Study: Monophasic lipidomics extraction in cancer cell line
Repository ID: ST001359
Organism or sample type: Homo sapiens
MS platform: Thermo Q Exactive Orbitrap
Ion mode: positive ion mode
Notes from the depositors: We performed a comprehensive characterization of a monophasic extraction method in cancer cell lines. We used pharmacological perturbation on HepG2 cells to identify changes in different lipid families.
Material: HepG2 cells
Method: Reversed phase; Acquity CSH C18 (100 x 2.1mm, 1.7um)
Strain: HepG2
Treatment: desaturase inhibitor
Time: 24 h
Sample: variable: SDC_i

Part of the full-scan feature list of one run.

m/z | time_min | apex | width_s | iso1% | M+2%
375.2148 | 0.82 | 9.1e5 | 12 | - | -
393.1679 | 0.82 | 2.6e5 | 5 | - | -
412.0953 | 0.83 | 3.4e6 | 9 | 19 | 32
451.2097 | 0.83 | 2.6e6 | 6 | 25 | -
425.1369 | 0.83 | 1.2e6 | 8 | 24 | -
814.2428 | 0.83 | 2.5e5 | 5 | 53 | 56
499.1943 | 0.83 | 2.2e5 | 6 | 26 | -
505.2494 | 0.84 | 2.1e6 | 9 | - | -
432.0624 | 0.84 | 1.5e6 | 7 | 22 | -
453.1891 | 0.84 | 1.0e6 | 6 | 21 | -
803.1990 | 0.84 | 4.0e5 | 6 | - | -
301.1988 | 0.84 | 2.9e5 | 7 | - | -
507.2480 | 0.84 | 6.0e5 | 9 | 29 | -
801.2011 | 0.84 | 5.7e5 | 7 | - | -
465.1888 | 0.84 | 3.8e5 | 7 | - | -
453.1213 | 0.84 | 2.9e5 | 7 | - | -
665.1207 | 0.84 | 2.5e5 | 10 | - | -
449.1937 | 0.84 | 2.4e5 | 7 | - | -
428.0452 | 0.87 | 4.4e5 | 6 | - | -
479.1685 | 0.87 | 3.3e5 | 4 | 23 | -
802.2040 | 0.87 | 2.8e5 | 5 | - | -
525.1546 | 0.87 | 2.5e5 | 8 | - | -
541.1283 | 0.87 | 2.1e6 | 6 | 25 | 38
506.2530 | 0.87 | 5.4e5 | 9 | - | -
507.2338 | 0.87 | 2.6e5 | 2 | - | -
333.1101 | 0.88 | 3.4e5 | 7 | - | -
429.2406 | 0.88 | 2.6e5 | 24 | - | -
824.3203 | 0.90 | 4.6e5 | 4 | 48 | 44
391.1167 | 0.91 | 5.8e6 | 9 | - | -
359.2406 | 0.91 | 4.1e5 | 11 | - | -
463.2021 | 0.91 | 2.6e5 | 9 | - | -
390.1398 | 0.91 | 2.2e5 | 9 | - | -
267.1232 | 0.93 | 8.2e5 | 9 | - | -
436.7963 | 0.93 | 2.2e5 | 18 | - | -
434.1505 | 0.94 | 8.8e5 | 7 | 19 | 32
341.1964 | 0.94 | 3.7e5 | 9 | 20 | -
448.1662 | 0.94 | 3.4e5 | 6 | - | -
353.0793 | 0.95 | 4.2e6 | 7 | 20 | 6
414.2859 | 0.95 | 1.3e6 | 8 | 23 | -
503.1728 | 0.96 | 6.8e5 | 4 | 23 | 30
332.1499 | 0.97 | 9.6e5 | 9 | - | -
315.1234 | 0.97 | 6.7e5 | 9 | - | -
397.2592 | 0.97 | 3.1e5 | 9 | - | -
337.1054 | 0.98 | 2.0e6 | 8 | 20 | 3
419.2414 | 0.98 | 6.9e5 | 8 | 22 | -
344.2804 | 0.98 | 6.9e5 | 8 | 21 | -
323.1858 | 0.98 | 3.4e5 | 9 | 20 | -
343.2963 | 0.99 | 4.9e5 | 7 | 19 | -
550.7486 | 0.99 | 3.0e5 | 25 | - | -
790.6662 | 0.99 | 2.6e5 | 23 | - | -
288.2904 | 1.00 | 2.6e6 | 8 | 18 | 2
272.2591 | 1.00 | 3.7e5 | 7 | 18 | -
294.8554 | 1.02 | 4.0e5 | 44 | - | -
470.3703 | 1.03 | 3.6e5 | 9 | 26 | -
430.7890 | 1.03 | 3.0e5 | 32 | - | -
399.1455 | 1.04 | 4.1e6 | 19 | 16 | 4
534.7743 | 1.04 | 5.1e5 | 35 | - | -
654.7333 | 1.04 | 4.1e5 | 29 | - | -
670.7074 | 1.04 | 2.9e5 | 21 | - | -
774.6923 | 1.04 | 2.6e5 | 28 | - | -
250.0941 | 1.04 | 2.2e5 | 18 | - | -
367.2390 | 1.06 | 4.6e5 | 8 | 26 | -
304.2860 | 1.07 | 1.0e6 | 10 | - | -
370.2961 | 1.07 | 3.8e5 | 9 | - | -
298.0976 | 1.08 | 4.6e5 | 26 | 12 | -
271.0754 | 1.08 | 3.4e5 | 36 | 13 | -
528.4123 | 1.08 | 3.1e5 | 10 | 29 | -
267.2566 | 1.08 | 2.4e5 | 222 | - | -
353.2098 | 1.09 | 3.5e5 | 9 | 19 | 10
253.2409 | 1.09 | 2.9e5 | 222 | 12 | -
414.8148 | 1.11 | 8.3e5 | 44 | - | -
259.0258 | 1.11 | 3.8e5 | 9 | 10 | 46
304.3003 | 1.12 | 1.8e6 | 9 | 24 | 2
466.3539 | 1.17 | 6.8e5 | 10 | 30 | -
518.8001 | 1.17 | 5.3e5 | 52 | - | -
638.7591 | 1.17 | 3.6e5 | 50 | - | -
254.2487 | 1.17 | 3.5e5 | 7 | - | -
437.3749 | 1.17 | 3.2e5 | 10 | - | -
272.2591 | 1.17 | 2.8e5 | 8 | 18 | -
648.7189 | 1.17 | 2.5e5 | 60 | - | -
365.1368 | 1.21 | 8.3e5 | 8 | - | -
381.1108 | 1.21 | 6.5e5 | 8 | 23 | 7
632.7494 | 1.22 | 4.6e5 | 52 | - | -
768.6781 | 1.22 | 2.5e5 | 52 | - | -
343.1548 | 1.23 | 4.4e5 | 8 | 23 | -
360.1814 | 1.23 | 4.0e5 | 9 | 24 | -
430.2597 | 1.24 | 2.6e5 | 8 | 28 | -
371.3276 | 1.26 | 4.5e5 | 7 | 22 | -
752.7060 | 1.26 | 2.9e5 | 56 | - | -
298.2748 | 1.26 | 2.8e5 | 8 | - | -
280.2639 | 1.27 | 3.5e5 | 8 | 16 | -
398.8405 | 1.27 | 1.2e6 | 72 | - | -
468.3098 | 1.28 | 2.9e6 | 8 | 25 | 5
372.3116 | 1.28 | 2.6e6 | 8 | 24 | 3
278.8815 | 1.28 | 8.2e5 | 88 | - | -
274.2745 | 1.28 | 4.0e5 | 187 | 19 | -
334.2958 | 1.28 | 2.4e5 | 9 | 21 | -
496.8177 | 1.31 | 2.9e5 | 54 | - | -
267.1726 | 1.31 | 2.7e5 | 8 | 15 | -
708.4910 | 1.33 | 3.1e5 | 9 | - | -
